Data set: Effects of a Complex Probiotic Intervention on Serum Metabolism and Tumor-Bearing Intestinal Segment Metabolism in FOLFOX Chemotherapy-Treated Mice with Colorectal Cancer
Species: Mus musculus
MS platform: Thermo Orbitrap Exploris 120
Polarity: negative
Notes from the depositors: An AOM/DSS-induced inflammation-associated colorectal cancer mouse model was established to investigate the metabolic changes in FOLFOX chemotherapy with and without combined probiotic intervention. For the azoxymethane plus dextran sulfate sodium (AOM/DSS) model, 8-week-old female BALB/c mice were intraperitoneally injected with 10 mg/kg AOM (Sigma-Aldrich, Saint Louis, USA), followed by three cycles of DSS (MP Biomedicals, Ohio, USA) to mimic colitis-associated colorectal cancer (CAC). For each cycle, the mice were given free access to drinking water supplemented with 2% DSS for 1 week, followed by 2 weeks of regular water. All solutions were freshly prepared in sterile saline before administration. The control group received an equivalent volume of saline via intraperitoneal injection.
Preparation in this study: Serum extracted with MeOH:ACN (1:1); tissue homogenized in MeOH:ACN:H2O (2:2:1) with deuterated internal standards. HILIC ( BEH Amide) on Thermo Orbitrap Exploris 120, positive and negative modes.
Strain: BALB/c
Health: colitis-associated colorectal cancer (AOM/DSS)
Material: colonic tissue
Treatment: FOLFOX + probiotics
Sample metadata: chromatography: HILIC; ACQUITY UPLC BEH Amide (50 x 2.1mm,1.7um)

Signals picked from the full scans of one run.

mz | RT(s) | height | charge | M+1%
288.928 | 30 | 4.2e6 | 1 | 15
400.996 | 30 | 3.6e6 | 1 | 14
329.011 | 30 | 2.9e6 | 1 | 13
312.986 | 30 | 2.4e6 | - | -
628.962 | 30 | 2.0e6 | 1 | 21
196.010 | 32 | 5.4e6 | - | -
538.082 | 32 | 2.5e6 | 1 | 22
174.055 | 32 | 2.4e6 | - | -
149.060 | 32 | 7.3e6 | 1 | 9
147.029 | 32 | 3.0e6 | - | -
115.076 | 32 | 2.3e6 | - | -
187.133 | 32 | 2.1e6 | 1 | 10
254.014 | 33 | 3.6e6 | 1 | 7
496.272 | 33 | 3.3e6 | 1 | 28
253.030 | 34 | 3.7e6 | 1 | 8
248.079 | 34 | 2.7e6 | 2 | 25
442.243 | 34 | 2.3e6 | 1 | 20
112.017 | 34 | 2.1e6 | - | -
111.019 | 34 | 3.0e8 | 1 | 4
920.609 | 34 | 4.0e6 | 1 | 50
379.247 | 34 | 2.8e6 | 1 | 22
824.578 | 35 | 3.0e6 | 1 | 58
892.608 | 35 | 2.3e6 | 1 | 47
772.525 | 36 | 2.2e7 | 1 | 51
868.604 | 36 | 1.5e7 | 1 | 52
774.540 | 36 | 1.2e7 | 1 | 44
866.588 | 36 | 5.4e6 | 1 | 53
770.510 | 36 | 4.6e6 | 1 | 57
241.082 | 36 | 2.9e6 | 1 | 15
722.509 | 36 | 5.7e7 | 1 | 44
746.509 | 36 | 5.0e7 | 1 | 49
748.524 | 36 | 4.5e7 | 1 | 43
750.540 | 36 | 2.1e7 | 1 | 44
840.573 | 36 | 1.6e7 | 1 | 51
864.572 | 36 | 3.8e6 | 1 | 52
80.279 | 36 | 2.7e6 | - | -
555.270 | 37 | 1.7e7 | 1 | 33
766.536 | 37 | 1.5e7 | 1 | 48
842.588 | 37 | 9.4e6 | 1 | 41
844.603 | 37 | 9.1e6 | 1 | 45
790.535 | 37 | 7.0e6 | 1 | 49
788.519 | 37 | 5.3e6 | 1 | 44
557.286 | 37 | 4.1e6 | 1 | 30
559.302 | 37 | 2.9e6 | 1 | 31
726.541 | 37 | 2.6e6 | 1 | 43
913.554 | 37 | 2.2e6 | - | -
512.266 | 38 | 4.8e7 | 1 | 29
762.505 | 38 | 7.4e6 | 1 | 49
764.519 | 38 | 6.7e6 | 1 | 44
531.271 | 38 | 6.6e6 | 1 | 27
333.206 | 38 | 3.0e6 | 1 | 23
166.050 | 38 | 2.5e6 | - | -
698.510 | 38 | 2.1e6 | 1 | 43
509.286 | 39 | 1.7e7 | 1 | 27
738.504 | 39 | 4.0e6 | 1 | 48
700.526 | 39 | 2.6e6 | 1 | 37
171.102 | 39 | 2.3e6 | 1 | 10
255.079 | 40 | 7.8e7 | 2 | 23
816.573 | 40 | 1.7e7 | 1 | 47
351.216 | 40 | 1.6e7 | 1 | 23
818.588 | 40 | 1.4e7 | 1 | 44
507.271 | 40 | 1.3e7 | 1 | 27
414.211 | 40 | 9.0e6 | 1 | 21
256.076 | 40 | 6.1e6 | 2 | 27
740.520 | 40 | 3.4e6 | 1 | 45
742.536 | 40 | 3.4e6 | 1 | 46
634.865 | 40 | 2.7e6 | 1 | 31
121.029 | 40 | 2.6e6 | 1 | 8
633.859 | 40 | 2.5e6 | 2 | 76
101.060 | 40 | 2.3e6 | - | -
131.071 | 41 | 4.4e6 | 1 | 11
159.102 | 41 | 3.5e6 | 1 | 9
227.066 | 41 | 3.2e6 | 1 | 9
792.574 | 41 | 3.2e6 | 1 | 46
542.258 | 41 | 2.2e6 | 1 | 24
498.287 | 42 | 4.1e7 | 1 | 29
180.033 | 42 | 5.0e6 | 1 | 5
511.302 | 44 | 3.8e6 | 1 | 30
253.030 | 44 | 2.6e7 | 1 | 7
278.050 | 44 | 1.6e7 | 1 | 11
122.975 | 44 | 9.0e6 | - | -
242.175 | 44 | 8.5e6 | 1 | 14
261.024 | 44 | 6.9e6 | 1 | 11
87.008 | 45 | 5.7e7 | 1 | 3
102.019 | 45 | 1.2e7 | 1 | 3
190.035 | 46 | 2.4e7 | 1 | 7
205.028 | 46 | 2.2e6 | 1 | 9
381.077 | 46 | 1.2e7 | 1 | 14
279.035 | 46 | 1.0e7 | 1 | 10
147.029 | 46 | 4.9e6 | 1 | 6
112.988 | 46 | 4.4e6 | 1 | 6
87.008 | 47 | 5.4e7 | - | -
173.008 | 47 | 2.3e7 | 1 | 7
236.004 | 47 | 1.8e7 | 1 | 7
364.050 | 47 | 1.6e7 | 1 | 13
129.019 | 47 | 1.4e7 | 1 | 6
233.029 | 47 | 8.1e6 | - | -
111.008 | 47 | 4.9e6 | 1 | 6
382.061 | 47 | 3.7e6 | 1 | 15
99.008 | 48 | 1.1e7 | 1 | 5
347.024 | 48 | 7.7e6 | 1 | 14
365.034 | 48 | 3.7e6 | 1 | 15
85.029 | 48 | 2.0e6 | - | -
469.224 | 49 | 1.6e7 | 1 | 27
415.178 | 50 | 2.1e7 | 1 | 21
607.203 | 50 | 6.2e6 | 1 | 30
413.162 | 50 | 4.0e6 | 1 | 23
606.220 | 50 | 2.5e6 | - | -
197.031 | 50 | 7.0e7 | 1 | 7
485.219 | 50 | 2.1e7 | 1 | 26
122.975 | 50 | 1.1e7 | 1 | 3
99.008 | 50 | 1.0e7 | - | -
119.976 | 50 | 9.0e6 | - | -
677.246 | 50 | 5.5e6 | 1 | 39
191.019 | 50 | 3.4e6 | - | -
659.235 | 50 | 2.5e6 | 1 | 31
567.297 | 51 | 1.0e7 | 1 | 32
165.005 | 51 | 4.3e6 | 1 | 7
471.240 | 52 | 1.2e8 | 1 | 27
663.266 | 52 | 3.6e7 | 1 | 32
645.256 | 52 | 1.2e7 | 1 | 34
675.297 | 52 | 7.4e6 | 1 | 30
661.250 | 52 | 5.1e6 | 1 | 30
116.928 | 52 | 2.6e6 | - | -
662.283 | 52 | 2.5e6 | - | -
673.281 | 52 | 2.5e6 | 1 | 27
493.222 | 52 | 2.3e6 | 1 | 28
254.014 | 53 | 5.3e7 | 1 | 7
391.284 | 54 | 1.0e7 | 1 | 28
147.066 | 54 | 2.4e6 | 1 | 7
565.300 | 54 | 2.0e6 | - | -
483.271 | 54 | 2.9e7 | 1 | 24
383.242 | 55 | 8.1e6 | 1 | 21
117.055 | 55 | 5.2e6 | 1 | 6
141.016 | 55 | 4.3e6 | - | -
119.976 | 58 | 4.7e6 | - | -
149.045 | 62 | 2.6e6 | 1 | 5
226.011 | 64 | 4.0e7 | 1 | 6
124.991 | 64 | 1.5e7 | 1 | 2
185.021 | 64 | 1.2e7 | 1 | 5
427.260 | 64 | 3.3e6 | 1 | 26
108.901 | 64 | 3.0e6 | - | -
419.219 | 64 | 2.2e6 | - | -
306.057 | 66 | 7.9e6 | 1 | 9
369.059 | 66 | 2.7e6 | 1 | 12
279.037 | 66 | 2.0e8 | 1 | 10
243.061 | 66 | 3.6e7 | 1 | 10
124.991 | 72 | 1.1e7 | - | -
226.995 | 72 | 1.3e8 | - | -
208.985 | 72 | 4.8e7 | 1 | 6
228.992 | 72 | 4.5e7 | 1 | 7
300.038 | 72 | 3.9e7 | 1 | 9
142.998 | 72 | 1.8e7 | 1 | 5
281.053 | 73 | 3.8e6 | 1 | 10
135.031 | 74 | 2.1e8 | 1 | 5
171.007 | 74 | 5.6e7 | 1 | 6
302.065 | 74 | 9.2e6 | 1 | 10
227.999 | 74 | 9.2e6 | - | -
136.028 | 74 | 2.9e6 | 1 | 6
241.011 | 74 | 2.9e6 | 1 | 11
213.016 | 75 | 6.9e6 | 1 | 6
166.017 | 78 | 4.8e7 | 1 | 5
178.017 | 78 | 1.5e7 | 1 | 5
254.069 | 79 | 1.6e7 | 1 | 8
98.024 | 79 | 1.5e7 | - | -
152.002 | 79 | 7.8e6 | - | -
173.986 | 79 | 6.6e6 | - | -
196.028 | 79 | 3.9e6 | - | -
236.092 | 79 | 2.2e6 | - | -
237.090 | 80 | 4.3e7 | 1 | 9
92.928 | 80 | 5.1e6 | - | -
469.225 | 80 | 4.3e6 | 1 | 27
108.901 | 80 | 3.9e6 | - | -
94.925 | 80 | 3.6e6 | - | -
181.000 | 80 | 2.6e6 | - | -
277.155 | 80 | 2.4e6 | - | -
389.208 | 80 | 2.2e6 | 1 | 21
117.019 | 80 | 2.1e6 | - | -
221.029 | 80 | 2.1e6 | 1 | 10
369.227 | 80 | 2.0e6 | - | -
229.047 | 80 | 6.2e6 | 1 | 8
122.975 | 80 | 5.3e6 | - | -
208.028 | 80 | 3.0e6 | - | -
136.891 | 80 | 3.0e6 | - | -
110.898 | 80 | 2.4e6 | - | -
306.057 | 80 | 2.1e6 | 1 | 10
134.894 | 81 | 8.6e6 | - | -
117.055 | 81 | 6.6e6 | 1 | 5
236.004 | 81 | 3.1e6 | - | -
181.036 | 81 | 2.4e6 | 1 | 8
202.108 | 82 | 4.9e6 | 1 | 10
607.278 | 82 | 3.1e6 | 1 | 33
514.282 | 82 | 9.1e7 | 1 | 30
578.244 | 82 | 5.2e6 | 1 | 31
572.243 | 82 | 2.4e6 | 1 | 32
253.092 | 82 | 2.0e6 | 1 | 10
288.618 | 83 | 1.7e7 | 2 | 32
512.266 | 84 | 7.1e7 | 1 | 30
471.240 | 84 | 3.3e7 | 1 | 27
103.039 | 84 | 1.5e7 | 1 | 7
295.608 | 84 | 4.0e6 | 2 | 29
586.199 | 84 | 2.1e6 | 1 | 32
98.024 | 84 | 4.3e7 | - | -
570.225 | 84 | 2.5e6 | 1 | 29
103.039 | 85 | 2.8e7 | 1 | 4
209.031 | 85 | 3.1e6 | 1 | 8
167.020 | 86 | 4.2e6 | 1 | 6
196.047 | 87 | 4.2e6 | 1 | 7
220.064 | 87 | 3.1e6 | 1 | 10
116.928 | 87 | 2.2e6 | - | -
287.611 | 88 | 3.0e6 | 2 | 33
629.284 | 88 | 2.9e6 | 1 | 30
188.035 | 88 | 2.2e6 | 1 | 11
300.038 | 88 | 2.7e7 | 1 | 9
157.036 | 88 | 2.5e7 | 1 | 4
237.054 | 88 | 2.1e6 | - | -
193.013 | 88 | 2.0e6 | - | -
253.030 | 89 | 2.4e6 | - | -
87.008 | 90 | 3.5e6 | - | -
514.282 | 92 | 2.9e7 | 1 | 30
139.984 | 93 | 6.2e6 | - | -
98.024 | 94 | 5.7e7 | 1 | 5
102.038 | 94 | 5.8e6 | - | -
103.035 | 95 | 3.1e7 | - | -
334.086 | 95 | 2.4e6 | 1 | 18
183.082 | 95 | 2.3e7 | 1 | 10
146.965 | 97 | 2.0e6 | - | -
365.232 | 98 | 2.2e6 | 1 | 21
223.081 | 99 | 2.0e6 | 1 | 11
117.055 | 99 | 2.0e6 | 1 | 5
141.016 | 99 | 5.4e6 | - | -
151.039 | 100 | 3.8e6 | 1 | 8
405.263 | 100 | 3.2e6 | 1 | 28
190.054 | 101 | 3.5e7 | 1 | 8
789.610 | 102 | 2.0e6 | 1 | 50
288.618 | 103 | 1.3e7 | 2 | 30
298.069 | 103 | 1.2e7 | 1 | 11
737.535 | 103 | 8.1e6 | 1 | 43
761.578 | 103 | 2.8e7 | 1 | 47
764.554 | 103 | 8.0e6 | 1 | 50
244.082 | 103 | 3.6e6 | 1 | 11
262.092 | 103 | 2.6e6 | 1 | 11
141.016 | 104 | 5.6e6 | - | -
759.563 | 104 | 2.7e6 | 1 | 43
217.002 | 104 | 2.1e6 | 1 | 7
325.087 | 105 | 2.2e7 | 1 | 11
277.064 | 105 | 1.4e7 | 1 | 14
105.037 | 105 | 8.2e6 | 1 | 10
199.087 | 105 | 7.4e6 | 1 | 15
740.369 | 106 | 2.0e6 | 1 | 45
201.025 | 107 | 2.5e6 | 1 | 13
103.035 | 107 | 1.9e7 | - | -
101.024 | 107 | 1.7e7 | 1 | 4
464.313 | 107 | 1.6e7 | 1 | 25
538.349 | 107 | 2.4e6 | 1 | 34
462.297 | 108 | 7.2e7 | 1 | 26
885.546 | 108 | 4.2e7 | 1 | 50
883.531 | 108 | 1.0e7 | 1 | 52
105.037 | 108 | 8.9e6 | - | -
925.602 | 108 | 2.3e6 | 1 | 51
500.276 | 108 | 2.1e6 | 1 | 29
514.282 | 109 | 2.1e8 | 1 | 31
977.587 | 109 | 3.6e6 | 1 | 59
517.281 | 109 | 2.9e6 | 1 | 39
881.515 | 109 | 2.9e6 | 1 | 61
777.382 | 109 | 2.6e6 | 1 | 42
450.297 | 109 | 2.0e6 | 1 | 26
1029.572 | 109 | 1.9e6 | 1 | 54
460.281 | 109 | 1.2e7 | 1 | 26
857.515 | 109 | 7.4e6 | 1 | 52
951.572 | 109 | 2.6e6 | 1 | 50
899.586 | 109 | 2.1e6 | 1 | 45
666.315 | 110 | 1.7e7 | 1 | 34
834.525 | 110 | 8.7e6 | 1 | 54
614.330 | 110 | 6.7e6 | 1 | 29
436.281 | 111 | 4.9e7 | 1 | 23
810.526 | 111 | 1.2e7 | 1 | 51
612.314 | 111 | 3.6e6 | 1 | 32
588.314 | 111 | 2.6e7 | 1 | 31
859.530 | 111 | 6.8e6 | 1 | 54
861.546 | 111 | 6.4e6 | 1 | 50
531.244 | 111 | 4.5e6 | 1 | 32
325.040 | 111 | 3.5e6 | 1 | 9
379.211 | 111 | 3.2e6 | 1 | 20
250.950 | 111 | 2.4e6 | - | -
151.025 | 112 | 3.8e8 | 1 | 6
214.021 | 112 | 1.4e7 | 1 | 6
674.387 | 112 | 1.3e7 | 1 | 36
672.372 | 112 | 5.9e6 | 1 | 32
108.020 | 112 | 5.6e6 | 1 | 4
152.023 | 112 | 5.6e6 | 1 | 4
303.058 | 112 | 5.1e6 | 1 | 10
788.541 | 112 | 3.1e6 | 1 | 46
786.526 | 112 | 2.9e6 | 1 | 46
341.014 | 112 | 2.2e6 | - | -
582.375 | 113 | 2.6e7 | 1 | 30
580.360 | 113 | 1.2e7 | 1 | 32
833.515 | 113 | 4.1e6 | - | -
583.334 | 113 | 2.0e6 | - | -
325.106 | 113 | 4.2e6 | 1 | 12
419.105 | 113 | 3.4e6 | 1 | 16
790.434 | 113 | 3.2e6 | 1 | 37
369.227 | 113 | 3.2e6 | 1 | 23
646.356 | 113 | 3.1e6 | 1 | 31
612.386 | 114 | 5.0e6 | 1 | 26
610.370 | 114 | 4.7e6 | 1 | 32
788.419 | 114 | 2.3e6 | 1 | 39
267.072 | 115 | 1.3e8 | 1 | 10
535.152 | 115 | 2.2e7 | 1 | 24
632.340 | 115 | 5.8e6 | 1 | 31
803.232 | 115 | 3.8e6 | 1 | 36
598.147 | 115 | 2.9e6 | 1 | 29
89.024 | 115 | 8.3e8 | 1 | 3
584.354 | 115 | 2.3e7 | 1 | 27
554.344 | 115 | 2.1e7 | 1 | 29
92.034 | 115 | 1.5e7 | - | -
748.387 | 115 | 1.1e7 | 1 | 35
357.104 | 115 | 7.2e6 | 1 | 17
762.403 | 115 | 6.4e6 | 1 | 36
630.325 | 115 | 2.8e6 | 1 | 36
625.184 | 115 | 2.6e6 | 1 | 25
1016.466 | 115 | 2.5e6 | 1 | 51
1030.483 | 115 | 2.4e6 | 1 | 51
179.055 | 115 | 2.4e6 | - | -
557.319 | 115 | 2.2e6 | 1 | 29
187.041 | 116 | 8.1e7 | 1 | 6
480.307 | 116 | 5.6e7 | 1 | 26
186.045 | 116 | 2.0e7 | 1 | 3
746.372 | 116 | 6.6e6 | 1 | 40
330.068 | 116 | 5.1e6 | 1 | 10
201.037 | 116 | 4.2e6 | 1 | 7
190.051 | 116 | 2.6e6 | - | -
390.169 | 116 | 1.9e6 | - | -
478.292 | 117 | 4.1e7 | 1 | 25
283.067 | 117 | 6.9e6 | 1 | 11
476.276 | 117 | 5.9e6 | 1 | 25
89.020 | 117 | 4.9e6 | - | -
487.235 | 117 | 3.1e6 | 1 | 28
466.292 | 117 | 2.5e6 | 1 | 19
720.356 | 118 | 4.4e6 | 1 | 39
452.276 | 119 | 3.8e7 | 1 | 23
98.024 | 119 | 1.7e7 | - | -
464.313 | 119 | 1.2e7 | 1 | 25
466.329 | 119 | 2.6e6 | 1 | 22
122.024 | 119 | 2.3e6 | - | -
438.297 | 121 | 6.7e6 | 1 | 23
141.016 | 121 | 4.0e6 | 1 | 4
155.009 | 122 | 2.2e6 | - | -
98.024 | 123 | 2.1e7 | - | -
103.039 | 123 | 1.6e8 | 1 | 5
201.057 | 124 | 1.6e7 | 1 | 8
189.040 | 124 | 1.3e7 | 1 | 8
215.072 | 124 | 8.5e6 | 1 | 10
200.060 | 124 | 3.8e6 | 1 | 10
214.076 | 124 | 2.0e6 | - | -
302.054 | 125 | 6.8e6 | 1 | 7
146.965 | 125 | 3.3e6 | - | -
296.072 | 125 | 4.3e6 | 1 | 9
89.024 | 126 | 4.3e7 | - | -
407.279 | 126 | 2.7e6 | 1 | 27
146.965 | 129 | 4.8e6 | - | -
269.066 | 130 | 2.0e6 | - | -
221.092 | 131 | 4.8e6 | 1 | 10
242.077 | 131 | 1.5e7 | 1 | 10
243.061 | 131 | 4.1e6 | 1 | 9
98.024 | 132 | 1.5e7 | - | -
141.016 | 132 | 2.4e6 | - | -
146.965 | 135 | 4.3e6 | - | -
89.024 | 136 | 1.1e7 | - | -
141.016 | 137 | 4.1e6 | - | -
341.082 | 138 | 2.1e7 | 1 | 11
314.064 | 138 | 2.6e6 | 1 | 11
278.087 | 138 | 2.5e6 | 1 | 11
130.050 | 139 | 1.9e7 | 1 | 5
88.040 | 139 | 3.6e6 | 1 | 3
256.058 | 139 | 2.6e6 | 1 | 8
283.077 | 140 | 1.5e7 | 1 | 9
89.024 | 141 | 9.4e6 | - | -
285.093 | 141 | 2.9e6 | 1 | 8
619.287 | 141 | 2.2e6 | 1 | 31
166.036 | 143 | 2.4e6 | 1 | 5
524.297 | 144 | 1.4e7 | 1 | 26
599.318 | 147 | 8.1e6 | 1 | 29
164.071 | 148 | 7.8e7 | 1 | 10
101.024 | 148 | 5.6e6 | 1 | 4
146.965 | 148 | 4.5e6 | - | -
105.037 | 148 | 3.1e6 | - | -
246.074 | 148 | 2.5e6 | 1 | 11
147.045 | 148 | 2.4e6 | 1 | 11
282.083 | 149 | 1.5e7 | 1 | 10
130.087 | 149 | 3.3e6 | - | -
345.079 | 149 | 2.5e6 | 1 | 10
628.170 | 149 | 2.0e6 | - | -
571.287 | 149 | 2.8e6 | 1 | 24
254.014 | 150 | 1.2e7 | - | -
146.965 | 150 | 5.2e6 | - | -
160.061 | 150 | 5.2e6 | 1 | 7
160.040 | 150 | 3.7e6 | - | -
130.087 | 151 | 1.3e8 | 1 | 7
133.106 | 151 | 1.7e7 | 1 | 6
